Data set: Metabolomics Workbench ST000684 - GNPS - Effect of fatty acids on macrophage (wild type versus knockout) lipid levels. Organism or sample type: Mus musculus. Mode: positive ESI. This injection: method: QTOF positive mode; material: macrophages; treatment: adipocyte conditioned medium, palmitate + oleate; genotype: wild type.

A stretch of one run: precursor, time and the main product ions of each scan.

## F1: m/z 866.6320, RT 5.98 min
large (>30%): [866.6255]
medium (10-30%): [184.0718 808.5701]
small (<10%): [807.5732]

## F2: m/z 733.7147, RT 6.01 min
large (>30%): [184.0728 185.0755]
medium (10-30%): [731.2181]
small (<10%): [86.0977 125.0002]

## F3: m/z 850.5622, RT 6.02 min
large (>30%): [651.5359 850.5598]
medium (10-30%): [732.5539]
small (<10%): [763.4602 792.5940]

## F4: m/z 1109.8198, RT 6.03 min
large (>30%): [732.5588 733.5561 754.5378 755.5402 1109.8202]
medium (10-30%): [184.0724]
small (<10%): [571.4745 572.4792 695.4824 696.4652 734.5674 747.5771 748.6218 756.5438]

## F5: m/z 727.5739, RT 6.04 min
large (>30%): [727.5691]
medium (10-30%): [544.5003 586.4904 668.4949]
small (<10%): [522.5248 585.4907]

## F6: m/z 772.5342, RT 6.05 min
large (>30%): [184.0736 359.2569 631.5074]
medium (10-30%): [185.0767 361.2735 412.2627 414.2748 587.5427 758.5635]
small (<10%): [186.0801 269.2227 392.2594 477.3192 587.4939 603.5510 604.5356 713.4376 721.5569 755.5890 770.0944]

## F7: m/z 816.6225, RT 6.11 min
large (>30%): [758.5716]
medium (10-30%): [184.0733]
small (<10%): [627.5351]

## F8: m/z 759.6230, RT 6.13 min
large (>30%): [184.0730 185.0755]
medium (10-30%): [125.0002 757.1523]
small (<10%): [86.0978 184.9622]

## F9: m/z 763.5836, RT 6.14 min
large (>30%): [578.5233 623.5062]
medium (10-30%): [577.5154]
small (<10%): [184.0727]

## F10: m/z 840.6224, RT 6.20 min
large (>30%): [655.5573 782.5702]
medium (10-30%): [653.5489 654.5546]
small (<10%): [184.0730 699.5371]

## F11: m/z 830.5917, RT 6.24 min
large (>30%): [647.5019 771.4952]
medium (10-30%): [184.0740]
small (<10%): [146.9813 625.5200 645.6000 747.5759]

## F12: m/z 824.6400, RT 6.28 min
large (>30%): [824.6332]
medium (10-30%): [184.0732 600.5027]
small (<10%): [262.0513 313.2750 551.5057 599.5042 625.5233 639.5438 683.5603 723.5120]
